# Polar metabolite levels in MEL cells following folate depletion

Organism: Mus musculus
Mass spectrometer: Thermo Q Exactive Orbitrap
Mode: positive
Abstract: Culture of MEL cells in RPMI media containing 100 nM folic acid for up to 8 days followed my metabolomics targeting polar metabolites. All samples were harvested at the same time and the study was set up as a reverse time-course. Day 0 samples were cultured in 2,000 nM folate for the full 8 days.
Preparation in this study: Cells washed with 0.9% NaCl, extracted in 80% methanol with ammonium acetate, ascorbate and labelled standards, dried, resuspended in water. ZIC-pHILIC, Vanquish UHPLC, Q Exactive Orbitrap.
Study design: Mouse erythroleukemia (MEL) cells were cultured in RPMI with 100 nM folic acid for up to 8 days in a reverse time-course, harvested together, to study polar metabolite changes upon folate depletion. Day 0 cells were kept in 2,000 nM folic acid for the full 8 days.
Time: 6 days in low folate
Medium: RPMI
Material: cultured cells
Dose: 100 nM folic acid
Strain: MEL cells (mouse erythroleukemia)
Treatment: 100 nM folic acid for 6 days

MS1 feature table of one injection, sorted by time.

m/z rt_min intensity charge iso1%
722.595 2.25 1.7e5 - -
752.518 2.25 1.7e5 - -
902.573 2.25 1.6e5 - -
186.112 2.25 1.4e5 - -
170.118 2.25 1.2e5 - -
729.590 2.25 1.2e5 - -
831.570 2.25 1.1e5 - -
648.628 2.27 2.0e5 - -
184.074 2.27 1.4e5 - -
257.153 2.27 1.3e5 - -
139.050 2.27 8.7e4 - -
259.089 2.27 6.4e4 - -
370.354 2.27 5.8e4 - -
241.184 2.30 3.2e5 - -
142.086 2.30 6.9e4 - -
177.112 2.32 2.6e5 - -
369.351 2.32 1.6e5 - -
227.175 2.32 1.6e5 - -
821.623 2.32 9.1e4 - -
143.040 2.32 8.4e4 - -
318.300 2.32 8.1e4 - -
251.981 2.32 6.5e4 - -
290.159 2.32 5.7e4 - -
786.658 2.35 1.3e5 - -
762.528 2.35 9.6e4 - -
112.076 2.35 7.3e4 - -
256.155 2.35 6.8e4 - -
395.399 2.35 4.9e4 - -
272.138 2.35 5.3e4 - -
100.076 2.37 2.4e5 - -
258.242 2.37 1.8e5 - -
213.153 2.37 1.4e5 - -
245.138 2.37 8.1e4 - -
157.170 2.37 7.6e4 - -
260.222 2.37 5.2e4 - -
434.335 2.37 4.9e4 - -
298.346 2.37 7.1e4 - -
244.227 2.39 3.0e5 - -
125.107 2.39 1.1e5 - -
675.543 2.39 7.8e4 - -
274.201 2.39 5.8e4 - -
339.264 2.42 2.8e5 - -
246.206 2.42 1.3e5 - -
760.655 2.42 1.2e5 - -
800.674 2.42 1.0e5 - -
727.545 2.42 1.0e5 - -
150.113 2.42 8.6e4 - -
266.160 2.42 8.1e4 - -
836.541 2.42 8.0e4 - -
326.378 2.42 6.2e4 - -
416.373 2.42 5.8e4 - -
246.133 2.42 5.8e4 - -
330.227 2.42 5.6e4 - -
390.204 2.42 5.5e4 - -
355.368 2.42 5.0e4 - -
174.112 2.44 8.7e4 - -
112.095 2.44 8.2e4 - -
228.123 2.44 7.6e4 - -
215.978 2.44 7.4e4 - -
347.314 2.44 4.9e4 - -
183.092 2.47 1.1e5 - -
131.162 2.47 1.0e5 - -
172.072 2.47 8.8e4 - -
311.185 2.47 5.4e4 - -
160.076 2.49 3.2e5 - -
186.058 2.49 2.7e5 - -
301.118 2.49 2.0e5 1 24
182.092 2.49 1.5e5 - -
167.082 2.49 1.2e5 - -
690.506 2.49 1.1e5 - -
646.612 2.49 6.7e4 - -
354.124 2.49 6.3e4 - -
288.180 2.49 5.3e4 - -
172.097 2.52 2.9e5 - -
254.115 2.52 1.6e5 - -
185.184 2.52 8.8e4 - -
838.557 2.52 6.8e4 - -
263.139 2.52 5.1e4 - -
483.409 2.52 5.0e4 - -
198.053 2.54 5.7e5 - -
257.153 2.54 9.9e4 - -
138.091 2.57 1.6e5 - -
334.338 2.57 1.2e5 - -
830.568 2.57 1.0e5 - -
130.050 2.57 9.0e4 - -
165.113 2.57 6.8e4 - -
374.341 2.57 6.3e4 - -
254.175 2.57 5.3e4 - -
251.981 2.57 5.9e4 - -
346.310 2.59 1.7e5 - -
199.087 2.59 1.2e5 - -
680.479 2.59 1.2e5 - -
314.148 2.59 8.3e4 - -
752.518 2.59 7.5e4 - -
183.169 2.59 7.3e4 - -
127.050 2.59 6.9e4 - -
260.149 2.59 6.5e4 - -
78.503 2.59 6.2e4 - -
81.506 2.59 5.9e4 - -
445.332 2.59 5.7e4 - -
354.284 2.59 5.5e4 - -
257.222 2.59 5.3e4 - -
299.054 2.59 5.0e4 - -
169.076 2.61 2.7e5 - -
204.069 2.61 1.9e5 - -
256.227 2.61 7.2e4 - -
409.183 2.64 2.0e5 - -
254.160 2.64 1.5e5 - -
156.102 2.64 7.6e4 - -
211.180 2.64 7.0e4 - -
388.393 2.64 6.2e4 - -
211.200 2.66 6.4e4 - -
89.060 2.69 3.3e5 - -
173.078 2.69 1.5e5 - -
214.253 2.69 9.1e4 - -
816.642 2.69 8.0e4 - -
340.268 2.69 6.4e4 - -
288.217 2.69 6.1e4 - -
257.222 2.69 6.1e4 - -
87.511 2.69 5.8e4 - -
245.099 2.69 5.8e4 - -
251.981 2.69 5.7e4 - -
251.123 2.71 6.7e5 - -
284.294 2.71 3.5e5 - -
133.086 2.71 1.7e5 - -
178.986 2.71 1.0e5 - -
159.082 2.71 9.5e4 - -
269.179 2.71 8.7e4 - -
339.180 2.71 8.2e4 - -
270.315 2.71 7.9e4 - -
174.112 2.71 7.6e4 - -
700.526 2.71 7.1e4 - -
125.107 2.71 6.1e4 - -
254.175 2.71 6.1e4 - -
258.170 2.71 5.8e4 - -
334.295 2.71 5.5e4 - -
259.201 2.71 5.5e4 - -
472.436 2.71 5.0e4 - -
274.132 2.74 8.8e4 - -
148.025 2.74 8.0e4 - -
173.129 2.74 7.4e4 - -
256.227 2.74 6.7e4 - -
156.138 2.74 6.6e4 - -
365.195 2.74 4.9e4 - -
304.299 2.76 5.5e5 1 25
170.045 2.76 3.6e5 - -
162.058 2.76 2.2e5 - -
74.060 2.76 2.1e5 - -
206.139 2.76 1.8e5 - -
176.139 2.76 1.7e5 - -
663.453 2.76 1.6e5 - -
183.149 2.76 1.4e5 - -
70.065 2.76 1.3e5 - -
312.326 2.76 1.3e5 - -
758.604 2.76 1.1e5 - -
284.331 2.76 9.3e4 - -
794.566 2.76 9.1e4 - -
125.082 2.76 9.0e4 - -
297.102 2.76 8.9e4 - -
156.102 2.76 7.8e4 - -
570.457 2.76 7.6e4 - -
690.505 2.76 7.2e4 - -
308.134 2.76 6.4e4 - -
373.242 2.76 5.2e4 - -
131.081 2.78 4.5e5 - -
300.092 2.78 1.3e5 - -
240.143 2.78 1.2e5 - -
253.191 2.78 1.2e5 - -
260.185 2.78 7.4e4 - -
86.060 2.78 6.1e4 - -
155.107 2.78 6.0e4 - -
296.099 2.81 5.2e5 - -
299.100 2.81 3.0e5 - -
188.055 2.81 2.5e5 - -
309.087 2.81 1.7e5 - -
181.108 2.81 1.4e5 - -
193.002 2.81 1.2e5 - -
318.279 2.81 7.2e4 - -
905.593 2.81 7.2e4 - -
285.298 2.81 7.0e4 - -
305.171 2.81 7.0e4 - -
786.658 2.81 6.4e4 - -
199.049 2.81 5.2e4 - -
690.542 2.83 6.5e4 - -
320.163 2.83 6.3e4 - -
254.175 2.83 6.1e4 - -
250.051 2.83 5.9e4 - -
141.102 2.83 5.5e4 - -
314.341 2.83 5.5e4 - -
681.482 2.83 4.9e4 - -
152.071 2.86 1.6e5 - -
336.165 2.86 7.1e4 - -
256.081 2.86 6.9e4 - -
648.462 2.86 5.7e4 - -
360.238 2.86 5.2e4 - -
217.107 2.88 2.4e5 - -
157.097 2.88 8.0e4 - -
235.117 2.91 1.9e5 - -
206.066 2.91 9.8e4 - -
257.152 2.91 9.3e4 - -
